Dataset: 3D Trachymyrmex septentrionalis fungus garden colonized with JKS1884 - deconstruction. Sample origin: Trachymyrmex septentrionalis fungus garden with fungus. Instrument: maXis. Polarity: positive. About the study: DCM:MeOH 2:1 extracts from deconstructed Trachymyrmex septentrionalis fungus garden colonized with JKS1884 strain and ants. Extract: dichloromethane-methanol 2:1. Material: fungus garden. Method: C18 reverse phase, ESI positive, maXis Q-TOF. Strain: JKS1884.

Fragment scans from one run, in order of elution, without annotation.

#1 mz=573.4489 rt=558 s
{573.4455, 53.2%},{571.4785, 8.4%},{502.4524, 4.9%},{474.3579, 6.2%},{473.3617, 9.0%},{411.3816, 5.4%},{331.2205, 4.8%},{326.3760, 12.6%},{318.2122, 42.4%},{317.2078, 100.0%},{283.2965, 5.4%},{276.1489, 4.7%},{248.2193, 4.8%},{209.0772, 5.1%},{201.1647, 5.1%},{188.1021, 5.3%},{173.1204, 5.0%},{153.1288, 4.8%},{149.1358, 5.9%},{139.1106, 6.1%},{136.1192, 6.2%},{123.1114, 4.8%}

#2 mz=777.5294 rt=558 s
{777.5346, 26.0%},{744.5267, 4.0%},{743.5168, 4.6%},{632.4232, 5.6%},{631.4389, 11.3%},{619.4195, 4.9%},{618.4204, 12.8%},{617.4146, 30.6%},{616.4453, 4.4%},{615.4415, 5.4%},{505.3302, 9.7%},{435.3049, 4.9%},{434.3108, 22.3%},{433.3055, 100.0%},{333.2014, 9.9%},{307.1658, 4.2%},{207.0992, 4.6%},{184.0730, 6.4%}

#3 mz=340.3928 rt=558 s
{340.3922, 100.0%},{338.3729, 3.4%},{322.3483, 4.3%},{270.3150, 2.8%},{254.2837, 2.9%},{163.0259, 2.9%},{139.1106, 5.0%},{110.1074, 4.0%}

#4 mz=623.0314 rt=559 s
{623.0330, 100.0%},{620.7074, 45.4%},{558.0195, 29.3%},{541.0100, 9.9%},{540.0057, 96.7%},{477.9876, 41.2%},{475.9931, 25.6%},{457.9849, 7.9%},{455.9890, 20.5%},{415.9741, 14.1%},{413.9770, 16.2%},{395.9701, 4.2%},{393.9694, 21.6%},{391.9783, 4.8%},{351.9572, 9.7%},{331.9565, 11.1%},{300.3246, 6.1%},{289.9414, 7.5%},{287.9469, 6.0%},{268.3013, 7.9%}

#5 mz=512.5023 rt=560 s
{510.5866, 39.3%},{509.5828, 100.0%},{508.5775, 5.6%},{431.4275, 7.7%},{414.4175, 8.1%},{413.4179, 5.5%},{338.3819, 4.0%},{147.1146, 5.2%},{111.1193, 10.8%},{95.0869, 6.4%}

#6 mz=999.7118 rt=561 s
{999.7116, 42.9%},{912.6277, 43.0%},{911.6265, 100.0%},{893.6165, 26.2%},{871.5920, 35.8%},{870.5693, 23.0%},{851.5613, 34.5%},{823.5337, 39.3%},{783.4988, 25.3%},{782.4855, 37.9%},{781.4823, 64.7%},{763.4749, 39.9%},{757.4835, 22.5%},{727.5141, 22.7%},{717.4523, 38.4%},{669.3982, 42.9%},{641.3705, 32.5%},{629.3627, 89.3%},{557.3461, 40.4%},{539.3287, 22.8%},{405.2233, 28.5%},{335.2205, 29.6%}

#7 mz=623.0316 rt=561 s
{623.0333, 93.9%},{620.7064, 41.1%},{558.0175, 28.9%},{541.0066, 13.6%},{540.0056, 100.0%},{478.9714, 5.2%},{477.9878, 38.8%},{475.9945, 23.2%},{457.9806, 7.4%},{455.9868, 22.3%},{415.9728, 18.6%},{413.9786, 14.7%},{395.9701, 5.2%},{393.9699, 31.7%},{373.9617, 5.3%},{353.9531, 7.1%},{351.9604, 11.0%},{333.9512, 4.6%},{331.9542, 14.7%},{300.3259, 6.6%},{290.9296, 4.3%},{289.9444, 5.6%}

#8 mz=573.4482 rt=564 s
{573.4451, 68.0%},{571.4055, 7.3%},{540.4480, 4.3%},{429.3205, 6.2%},{428.3141, 14.5%},{326.3910, 7.9%},{318.2102, 10.1%},{317.2058, 100.0%},{317.1656, 7.5%},{298.2801, 4.7%},{269.2345, 4.7%},{264.2290, 4.0%},{196.1101, 4.9%},{195.0987, 5.0%},{187.1481, 4.0%},{153.1245, 4.5%},{149.1317, 7.1%},{122.0997, 5.3%},{112.1211, 6.2%},{102.0568, 4.3%}

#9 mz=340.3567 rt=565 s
{340.3604, 100.0%},{338.3775, 8.5%},{338.3385, 11.6%},{338.1641, 4.8%},{322.3459, 22.9%},{312.3322, 5.8%},{297.3299, 4.3%},{280.2577, 5.0%},{266.3076, 6.1%},{256.1348, 5.7%},{179.1382, 5.7%},{149.1369, 5.0%},{111.1228, 6.8%},{98.1022, 6.2%},{95.0847, 9.6%}

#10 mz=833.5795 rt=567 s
{833.5761, 12.2%},{717.4925, 17.8%},{663.4716, 11.3%},{662.4686, 31.3%},{661.4650, 100.0%},{631.4433, 9.0%},{561.3629, 20.1%},{548.3678, 8.3%},{505.3504, 8.5%},{490.3601, 15.9%},{489.3478, 16.3%},{461.2480, 9.5%},{405.2271, 28.0%},{377.2656, 12.7%},{377.2226, 10.3%},{366.1565, 7.7%},{365.1517, 7.7%},{265.1418, 13.9%},{253.0706, 16.3%},{240.0585, 21.3%},{195.1006, 7.5%},{181.0529, 7.5%}

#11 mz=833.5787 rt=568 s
{833.5823, 7.8%},{717.4913, 6.0%},{663.4650, 8.7%},{662.4711, 44.7%},{661.4649, 100.0%},{589.4010, 4.4%},{561.3705, 4.6%},{505.3584, 6.6%},{490.3546, 7.7%},{489.3569, 18.5%},{461.3574, 8.1%},{406.2336, 5.4%},{405.2225, 11.9%},{377.2629, 9.8%},{366.1684, 5.6%},{365.1570, 9.2%},{351.2502, 4.4%},{324.1616, 7.1%},{309.1262, 5.0%},{265.1446, 5.2%},{195.0992, 10.9%},{181.0493, 5.1%}

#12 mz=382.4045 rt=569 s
{382.4063, 100.0%},{380.4224, 11.1%},{342.4099, 2.7%},{341.3564, 9.2%},{340.3907, 24.2%},{340.3549, 20.1%},{296.3327, 2.5%},{283.2480, 2.7%},{282.3128, 4.8%},{240.2354, 2.3%},{198.1831, 2.1%},{175.1458, 2.9%},{164.1518, 2.5%},{149.1343, 3.0%},{109.1041, 4.5%}
